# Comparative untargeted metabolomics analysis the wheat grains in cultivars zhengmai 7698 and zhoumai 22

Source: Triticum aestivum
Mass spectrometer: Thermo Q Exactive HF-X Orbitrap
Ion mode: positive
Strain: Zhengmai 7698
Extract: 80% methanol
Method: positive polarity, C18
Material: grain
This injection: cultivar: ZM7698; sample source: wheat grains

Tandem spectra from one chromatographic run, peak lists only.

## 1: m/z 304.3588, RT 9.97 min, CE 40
m/z | Rel. Int.
----- | -----
215.974 | 10000
216.007 | 3685

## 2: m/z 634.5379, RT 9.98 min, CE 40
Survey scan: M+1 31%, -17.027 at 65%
m/z | Rel. Int.
----- | -----
81.071 | 1204
140.053 | 1230
300.955 | 5944
304.261 | 2001
322.231 | 2119
353.267 | 10000

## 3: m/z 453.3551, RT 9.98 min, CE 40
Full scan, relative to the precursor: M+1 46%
m/z | Rel. Int.
----- | -----
53.051 | 64
56.966 | 84
62.027 | 70
64.907 | 69
67.055 | 117
82.945 | 245
108.973 | 79
214.867 | 844
300.973 | 248
319.196 | 162
325.212 | 674
326.219 | 80
453.358 | 10000

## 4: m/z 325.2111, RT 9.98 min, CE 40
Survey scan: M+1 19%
m/z | Rel. Int.
----- | -----
300.959 | 133
300.996 | 57
325.211 | 10000

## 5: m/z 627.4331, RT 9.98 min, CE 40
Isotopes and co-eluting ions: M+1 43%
m/z | Rel. Int.
----- | -----
325.211 | 10000
326.216 | 387
627.438 | 875

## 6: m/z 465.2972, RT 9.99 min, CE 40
m/z | Rel. Int.
----- | -----
81.069 | 52
184.888 | 65
205.046 | 59
300.939 | 58
300.980 | 132
319.192 | 120
325.753 | 82
337.202 | 100
405.273 | 79
421.300 | 54
433.349 | 200
437.301 | 51
447.288 | 216
451.180 | 82
465.294 | 10000

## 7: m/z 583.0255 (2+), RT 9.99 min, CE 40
m/z | Rel. Int.
----- | -----
160.617 | 1979
161.118 | 427
169.622 | 5410
170.124 | 872
176.630 | 532
178.627 | 1616
179.129 | 312
301.252 | 10000
301.754 | 3901
302.256 | 503
303.216 | 358
321.228 | 867
441.888 | 4126
442.390 | 2620
442.891 | 530

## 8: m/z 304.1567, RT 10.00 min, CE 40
m/z | Rel. Int.
----- | -----
215.976 | 10000
216.008 | 4201
300.964 | 6438

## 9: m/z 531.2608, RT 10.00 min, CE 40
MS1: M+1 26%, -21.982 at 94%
m/z | Rel. Int.
----- | -----
59.026 | 242
59.030 | 220
214.767 | 190
515.229 | 200
516.236 | 66
531.260 | 10000

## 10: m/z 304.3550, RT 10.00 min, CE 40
m/z | Rel. Int.
----- | -----
304.178 | 77
304.195 | 58
304.260 | 10000
304.343 | 67

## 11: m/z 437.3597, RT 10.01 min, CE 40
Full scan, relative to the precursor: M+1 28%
m/z | Rel. Int.
----- | -----
52.940 | 56
80.948 | 58
81.070 | 79
87.054 | 59
124.937 | 193
135.003 | 840
300.978 | 152
303.120 | 66
319.195 | 126
325.211 | 70
337.205 | 105
423.521 | 60
437.361 | 10000

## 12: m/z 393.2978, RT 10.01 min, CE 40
m/z | Rel. Int.
----- | -----
90.977 | 510
325.211 | 10000
326.215 | 1296
393.297 | 2041

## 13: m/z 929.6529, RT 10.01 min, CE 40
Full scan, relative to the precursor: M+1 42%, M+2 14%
m/z | Rel. Int.
----- | -----
325.211 | 10000
627.433 | 4050
929.659 | 1929

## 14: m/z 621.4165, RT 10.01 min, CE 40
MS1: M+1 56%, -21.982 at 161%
m/z | Rel. Int.
----- | -----
69.043 | 231
69.048 | 202
69.051 | 56
300.976 | 62
621.413 | 10000

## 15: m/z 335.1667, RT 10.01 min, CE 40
m/z | Rel. Int.
----- | -----
131.017 | 372
303.217 | 4221
321.227 | 10000
322.230 | 429
331.135 | 331
333.151 | 746
335.167 | 4661

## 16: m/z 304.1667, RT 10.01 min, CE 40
m/z | Rel. Int.
----- | -----
215.402 | 10000
300.942 | 1605
300.978 | 2122

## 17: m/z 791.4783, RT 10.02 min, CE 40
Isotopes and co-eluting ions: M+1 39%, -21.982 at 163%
m/z | Rel. Int.
----- | -----
124.938 | 865
176.993 | 552
198.974 | 10000
214.851 | 378
214.871 | 332
216.985 | 536
300.960 | 458
461.202 | 349
791.478 | 4878

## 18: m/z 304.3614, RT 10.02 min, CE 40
m/z | Rel. Int.
----- | -----
60.936 | 1480
79.056 | 1557
98.988 | 1492
300.955 | 10000

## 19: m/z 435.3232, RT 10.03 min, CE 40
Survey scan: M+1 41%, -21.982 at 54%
m/z | Rel. Int.
----- | -----
64.978 | 843
71.099 | 60
86.097 | 108
132.988 | 91
267.200 | 71
299.197 | 136
300.967 | 447
305.263 | 508
417.337 | 110
435.324 | 10000

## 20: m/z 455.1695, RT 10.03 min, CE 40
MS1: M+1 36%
m/z | Rel. Int.
----- | -----
90.977 | 10000
124.937 | 428
214.766 | 606
300.962 | 454
325.211 | 6353
326.212 | 359
387.181 | 6143
388.183 | 525
437.202 | 869
455.164 | 5356

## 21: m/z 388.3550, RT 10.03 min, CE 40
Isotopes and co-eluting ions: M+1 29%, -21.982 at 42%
m/z | Rel. Int.
----- | -----
73.047 | 136
91.058 | 67
105.070 | 163
146.152 | 56
214.756 | 372
214.787 | 115
214.816 | 149
214.843 | 236
214.864 | 359
214.884 | 137
254.928 | 65
300.951 | 154
300.987 | 111
356.069 | 253
357.067 | 87
388.354 | 10000

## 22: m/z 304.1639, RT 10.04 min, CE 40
m/z | Rel. Int.
----- | -----
55.000 | 3931
300.948 | 9358
300.984 | 10000

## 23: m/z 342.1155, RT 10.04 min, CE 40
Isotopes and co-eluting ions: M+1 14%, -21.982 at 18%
m/z | Rel. Int.
----- | -----
90.977 | 57
181.050 | 52
300.956 | 104
342.116 | 10000

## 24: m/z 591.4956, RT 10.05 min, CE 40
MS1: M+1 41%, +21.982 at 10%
m/z | Rel. Int.
----- | -----
90.977 | 257
300.975 | 160
325.213 | 170
455.169 | 127
523.159 | 314
591.496 | 10000

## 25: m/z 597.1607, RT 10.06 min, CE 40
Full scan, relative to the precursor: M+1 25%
m/z | Rel. Int.
----- | -----
90.977 | 3162
158.964 | 782
198.975 | 362
226.951 | 1160
300.963 | 870
325.211 | 10000
326.214 | 502
393.198 | 2290
461.186 | 2952
529.251 | 441

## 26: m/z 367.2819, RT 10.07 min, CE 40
m/z | Rel. Int.
----- | -----
56.966 | 893
69.071 | 504
83.086 | 468
84.960 | 5000
214.116 | 970
214.142 | 575
303.217 | 904
319.213 | 734
321.229 | 4701
322.228 | 513
335.166 | 1199
337.225 | 1330
338.237 | 734
339.240 | 10000
340.240 | 767
350.349 | 597
354.208 | 552
367.282 | 6816

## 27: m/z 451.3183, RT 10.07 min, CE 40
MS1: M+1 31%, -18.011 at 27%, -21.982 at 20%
m/z | Rel. Int.
----- | -----
62.982 | 78
71.086 | 68
80.081 | 79
80.948 | 757
90.977 | 172
300.969 | 496
319.193 | 159
325.211 | 1815
326.214 | 154
329.874 | 72
383.170 | 141
451.318 | 10000

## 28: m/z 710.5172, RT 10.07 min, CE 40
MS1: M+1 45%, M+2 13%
m/z | Rel. Int.
----- | -----
78.943 | 254
78.948 | 195
177.225 | 83
203.053 | 101
300.947 | 223
476.325 | 77
484.327 | 277
524.980 | 75
642.933 | 88
710.518 | 10000

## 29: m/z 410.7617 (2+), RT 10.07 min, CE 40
m/z | Rel. Int.
----- | -----
71.074 | 778
81.070 | 1332
86.097 | 4648
95.086 | 923
125.000 | 1556
163.016 | 1786
216.051 | 1077
317.179 | 1259
319.194 | 10000
320.197 | 1387
321.210 | 837
337.205 | 6763
338.207 | 1072
339.221 | 1533
351.221 | 883
502.329 | 7021
503.333 | 1840
504.344 | 1639

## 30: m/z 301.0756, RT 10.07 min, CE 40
m/z | Rel. Int.
----- | -----
56.965 | 213
170.124 | 298
216.020 | 449
216.059 | 383
245.078 | 588
283.282 | 1170
284.285 | 262
301.078 | 10000

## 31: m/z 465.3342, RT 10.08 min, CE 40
m/z | Rel. Int.
----- | -----
56.965 | 901
205.048 | 882
233.934 | 729
266.929 | 716
300.971 | 1982
319.194 | 1413
329.205 | 1042
337.205 | 1076
407.284 | 802
421.306 | 2138
429.276 | 2853
433.352 | 5334
447.285 | 10000
448.289 | 1044
451.184 | 793

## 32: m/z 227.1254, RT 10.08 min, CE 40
m/z | Rel. Int.
----- | -----
90.977 | 10000
158.964 | 1793

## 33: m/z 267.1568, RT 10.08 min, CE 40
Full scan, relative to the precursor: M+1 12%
m/z | Rel. Int.
----- | -----
55.055 | 248
57.071 | 147
67.055 | 313
69.070 | 389
70.074 | 251
81.070 | 317
82.074 | 232
83.086 | 260
84.089 | 271
93.070 | 150
95.085 | 377
96.089 | 222
97.101 | 237
98.105 | 187
184.073 | 178
216.762 | 453
249.247 | 529
267.155 | 10000

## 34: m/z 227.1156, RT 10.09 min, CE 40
m/z | Rel. Int.
----- | -----
90.977 | 10000
158.964 | 1743

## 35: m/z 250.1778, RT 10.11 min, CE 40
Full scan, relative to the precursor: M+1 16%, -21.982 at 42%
m/z | Rel. Int.
----- | -----
83.086 | 51
90.977 | 72
95.086 | 64
167.085 | 100
250.177 | 10000

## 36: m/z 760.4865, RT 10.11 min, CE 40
m/z | Rel. Int.
----- | -----
60.082 | 386
86.097 | 2135
124.938 | 894
125.000 | 1860
142.948 | 308
184.073 | 10000

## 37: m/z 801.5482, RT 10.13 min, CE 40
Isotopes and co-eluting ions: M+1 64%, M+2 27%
m/z | Rel. Int.
----- | -----
60.081 | 264
67.055 | 185
71.073 | 274
86.097 | 1500
89.057 | 205
124.937 | 176
125.000 | 1017
184.073 | 5571
185.077 | 693
300.950 | 606
461.200 | 285
711.552 | 315
801.547 | 10000

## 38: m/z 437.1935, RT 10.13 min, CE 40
m/z | Rel. Int.
----- | -----
62.982 | 78
64.978 | 97
90.977 | 152
106.104 | 89
135.003 | 86
300.958 | 438
301.210 | 295
303.120 | 79
361.339 | 80
437.192 | 10000

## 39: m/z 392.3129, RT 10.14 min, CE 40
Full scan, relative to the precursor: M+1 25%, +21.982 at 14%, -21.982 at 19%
m/z | Rel. Int.
----- | -----
56.965 | 343
84.960 | 2064
90.977 | 386
96.984 | 557
109.992 | 283
128.002 | 350
170.049 | 303
214.048 | 1519
266.142 | 418
300.968 | 370
325.211 | 5825
344.227 | 463
346.241 | 4568
347.246 | 683
362.237 | 651
364.252 | 6836
365.256 | 887
392.313 | 10000

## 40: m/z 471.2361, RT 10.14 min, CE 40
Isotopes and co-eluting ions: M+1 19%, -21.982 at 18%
m/z | Rel. Int.
----- | -----
67.891 | 68
69.071 | 91
90.977 | 497
93.070 | 79
96.056 | 68
133.100 | 80
142.939 | 2008
288.922 | 177
300.937 | 138
300.979 | 453
317.993 | 76
325.206 | 87
367.279 | 91
391.278 | 206
403.140 | 97
471.237 | 10000

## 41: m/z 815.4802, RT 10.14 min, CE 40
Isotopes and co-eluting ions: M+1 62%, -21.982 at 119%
m/z | Rel. Int.
----- | -----
86.097 | 389
95.086 | 342
124.937 | 686
176.993 | 552
184.073 | 1471
198.974 | 10000
198.996 | 331
216.985 | 430
300.972 | 361
325.211 | 528
461.202 | 604

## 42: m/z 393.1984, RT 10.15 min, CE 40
m/z | Rel. Int.
----- | -----
81.070 | 315
84.960 | 664
90.977 | 568
213.897 | 926
213.924 | 845
281.171 | 310
300.957 | 442
325.211 | 10000
326.214 | 954
347.245 | 1308
365.255 | 1987

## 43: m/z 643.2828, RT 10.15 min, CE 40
m/z | Rel. Int.
----- | -----
124.938 | 986
214.063 | 1461
214.090 | 1454
286.990 | 6155
300.945 | 395
300.984 | 366
463.219 | 10000
464.227 | 886
643.287 | 3527

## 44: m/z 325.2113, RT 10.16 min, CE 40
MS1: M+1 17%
m/z | Rel. Int.
----- | -----
293.180 | 61
300.972 | 78
311.190 | 116
325.211 | 10000

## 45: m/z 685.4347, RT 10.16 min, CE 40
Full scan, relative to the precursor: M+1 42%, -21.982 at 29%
m/z | Rel. Int.
----- | -----
95.086 | 135
153.071 | 145
300.945 | 270
300.985 | 263
317.207 | 156
685.436 | 10000

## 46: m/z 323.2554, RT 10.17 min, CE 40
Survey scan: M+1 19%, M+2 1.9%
m/z | Rel. Int.
----- | -----
56.913 | 100
88.970 | 97
166.217 | 114
300.966 | 762
323.255 | 10000

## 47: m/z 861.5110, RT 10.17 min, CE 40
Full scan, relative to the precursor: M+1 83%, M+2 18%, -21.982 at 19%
m/z | Rel. Int.
----- | -----
60.988 | 179
78.081 | 208
111.081 | 220
117.033 | 590
145.028 | 2006
177.055 | 3733
214.184 | 2915
251.091 | 1820
273.072 | 1587
284.114 | 198
300.983 | 454
316.071 | 176
413.290 | 209
667.451 | 561
861.510 | 10000

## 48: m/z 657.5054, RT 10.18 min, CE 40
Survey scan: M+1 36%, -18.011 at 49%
m/z | Rel. Int.
----- | -----
73.053 | 283
80.948 | 241
81.070 | 221
98.091 | 173
233.075 | 209
300.956 | 1061
319.221 | 197
321.239 | 178
375.252 | 193
657.512 | 10000

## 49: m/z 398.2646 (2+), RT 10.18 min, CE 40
m/z | Rel. Int.
----- | -----
64.978 | 4844
81.070 | 1527
84.960 | 3474
90.977 | 6042
95.086 | 2016
147.117 | 1412
148.120 | 1259
194.935 | 3428
214.072 | 4516
262.923 | 4987
300.967 | 1540
319.194 | 3039
320.230 | 1947
330.277 | 9990
337.203 | 2048
338.237 | 7911
366.231 | 10000
478.328 | 1626

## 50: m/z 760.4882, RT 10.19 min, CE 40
m/z | Rel. Int.
----- | -----
60.082 | 372
86.097 | 2042
124.938 | 547
125.000 | 1665
184.073 | 10000

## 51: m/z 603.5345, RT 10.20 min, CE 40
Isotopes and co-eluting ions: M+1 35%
m/z | Rel. Int.
----- | -----
55.055 | 1554
57.071 | 1515
67.055 | 2849
69.071 | 1631
71.086 | 1129
79.055 | 872
81.070 | 3184
83.086 | 1541
85.102 | 504
93.070 | 1302
95.086 | 3015
97.102 | 853
107.086 | 539
109.101 | 1350
121.102 | 1041
265.253 | 568
557.500 | 871
603.540 | 10000

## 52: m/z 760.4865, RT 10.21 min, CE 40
m/z | Rel. Int.
----- | -----
60.082 | 355
86.097 | 2107
124.938 | 495
125.000 | 1648
184.073 | 10000

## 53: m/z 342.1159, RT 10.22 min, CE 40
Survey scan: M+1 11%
m/z | Rel. Int.
----- | -----
90.977 | 209
181.050 | 57
283.263 | 63
300.965 | 297
328.223 | 53
342.116 | 10000

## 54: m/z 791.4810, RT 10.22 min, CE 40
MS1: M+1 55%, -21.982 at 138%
m/z | Rel. Int.
----- | -----
124.938 | 1068
176.993 | 529
184.074 | 396
198.974 | 10000
216.985 | 461
300.955 | 471
461.205 | 448
791.478 | 4844

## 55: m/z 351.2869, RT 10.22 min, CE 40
m/z | Rel. Int.
----- | -----
56.966 | 1875
71.952 | 540
90.977 | 3103
97.967 | 318
110.976 | 575
128.986 | 312
218.868 | 373
220.935 | 354
282.904 | 1274
300.943 | 652
319.194 | 10000
320.194 | 919
322.915 | 403
337.205 | 7769
338.199 | 389
338.245 | 1022
351.289 | 4280

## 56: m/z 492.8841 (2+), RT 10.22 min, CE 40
m/z | Rel. Int.
----- | -----
90.977 | 6357
220.935 | 5015
288.922 | 10000
300.964 | 684
356.908 | 920
413.324 | 1647

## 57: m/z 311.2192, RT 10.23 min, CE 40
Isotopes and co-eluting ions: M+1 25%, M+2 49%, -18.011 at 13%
m/z | Rel. Int.
----- | -----
57.071 | 156
67.055 | 97
69.071 | 160
73.047 | 153
81.070 | 108
83.086 | 123
90.977 | 110
91.058 | 158
93.070 | 121
95.086 | 103
107.052 | 112
109.101 | 105
142.939 | 248
202.061 | 170
225.044 | 192
227.023 | 113
300.965 | 129
311.219 | 10000

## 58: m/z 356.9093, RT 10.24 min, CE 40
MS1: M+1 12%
m/z | Rel. Int.
----- | -----
73.047 | 870
90.977 | 10000
91.058 | 848
107.052 | 394
220.935 | 5498
287.008 | 539
288.922 | 7046
300.959 | 352
342.996 | 323

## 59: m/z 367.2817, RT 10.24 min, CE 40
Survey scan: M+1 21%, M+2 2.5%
m/z | Rel. Int.
----- | -----
161.997 | 51
214.990 | 160
215.032 | 69
217.862 | 55
217.883 | 212
217.904 | 83
367.282 | 10000

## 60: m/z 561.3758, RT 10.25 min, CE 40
m/z | Rel. Int.
----- | -----
57.071 | 194
90.977 | 3563
95.086 | 262
177.055 | 297
220.935 | 1586
249.110 | 1558
288.885 | 187
288.922 | 4382
300.980 | 187
305.137 | 649
356.909 | 390
561.380 | 10000
